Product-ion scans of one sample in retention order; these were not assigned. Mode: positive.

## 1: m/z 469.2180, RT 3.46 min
- 307.1654 | 1000
- 308.1681 | 171
- 215.1167 | 133
- 173.1078 | 60

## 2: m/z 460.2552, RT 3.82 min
- 236.1488 | 1000
- 460.2511 | 774
- 442.2449 | 310
- 237.1512 | 180
- 144.1028 | 88
- 179.1077 | 87
- 443.2501 | 62
- 424.2290 | 50
- 443.2212 | 47

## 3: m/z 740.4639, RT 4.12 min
- 133.0852 | 1000
- 89.0594 | 483
- 177.1104 | 452
- 740.4608 | 316
- 723.4410 | 262
- 87.0453 | 113
- 134.0921 | 97
- 724.4441 | 89
- 221.1367 | 78
- 175.0980 | 76
- 131.0720 | 71
- 265.1610 | 69
- 117.0922 | 68

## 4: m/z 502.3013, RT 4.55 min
- 484.2902 | 1000
- 236.1492 | 793
- 502.3023 | 455
- 485.2931 | 332
- 237.1521 | 146
- 137.0592 | 81
- 466.2834 | 72
- 486.2996 | 59

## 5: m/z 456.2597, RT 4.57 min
- 236.1483 | 1000
- 438.2498 | 992
- 456.2595 | 862
- 439.2538 | 232
- 237.1521 | 156
- 234.1305 | 152
- 290.1590 | 127
- 440.2586 | 87
- 144.1040 | 82
- 119.0518 | 76
- 420.2457 | 69
- 175.1100 | 56
- 291.1673 | 56
- 162.1161 | 52

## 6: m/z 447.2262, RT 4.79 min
- 243.0877 | 1000
- 378.1543 | 892
- 244.0895 | 220
- 379.1558 | 209
- 236.1515 | 138
- 426.2847 | 119
- 257.1067 | 42

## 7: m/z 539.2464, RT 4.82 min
- 539.2468 | 1000
- 427.1565 | 76
- 441.1844 | 69
- 236.1512 | 65
- 428.1682 | 34
- 457.1666 | 30
- 506.3145 | 29
- 524.3293 | 28

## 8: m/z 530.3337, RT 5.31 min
- 484.2909 | 1000
- 236.1491 | 856
- 530.3329 | 521
- 485.2932 | 302
- 510.3430 | 116
- 237.1524 | 90
- 466.2806 | 75
- 486.2978 | 58
- 137.0597 | 57
- 144.1012 | 50
- 512.3233 | 48
- 528.3530 | 43
- 492.3307 | 43
- 428.2617 | 42

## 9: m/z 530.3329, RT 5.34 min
- 236.1492 | 1000
- 484.2912 | 699
- 530.3320 | 258
- 485.2940 | 197
- 510.3417 | 156
- 237.1514 | 113
- 492.3317 | 87
- 428.2656 | 84
- 528.3526 | 83
- 512.3564 | 60
- 144.1012 | 54
- 466.2800 | 52
- 137.0592 | 51
- 511.3473 | 45

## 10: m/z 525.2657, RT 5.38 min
- 236.1499 | 1000
- 510.3441 | 534
- 428.2628 | 246
- 492.3329 | 226
- 511.3445 | 107
- 523.2523 | 106
- 525.2679 | 101
- 237.1532 | 69
- 493.3360 | 60
- 144.1003 | 57
- 410.2564 | 49

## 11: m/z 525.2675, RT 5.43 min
- 525.2669 | 1000
- 236.1494 | 640
- 510.3423 | 252
- 428.2650 | 173
- 492.3329 | 125
- 511.3458 | 51
- 493.3336 | 51
- 523.2539 | 44
- 512.3561 | 40
- 508.3284 | 30
- 410.2494 | 29
- 414.2439 | 28

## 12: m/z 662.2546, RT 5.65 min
- 629.2253 | 1000
- 630.2278 | 505
- 556.1961 | 326
- 631.2292 | 254
- 557.1982 | 253
- 597.1991 | 173
- 662.2504 | 158
- 524.1707 | 138
- 558.1954 | 109
- 622.0275 | 79
- 632.2260 | 77
- 528.2017 | 75
- 598.1998 | 71
- 569.2009 | 68

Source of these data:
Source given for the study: food metagenome
Instrument: maXis
Run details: food category: food_source_NOS; extract: ethanol-water (19:1); material: Algae_dried; method: C18 reverse phase UHPLC, ESI positive, Bruker maXis impact HD; setting: solid material, frozen
Study: GFOP - Food - Beverage - Data set 1
MassIVE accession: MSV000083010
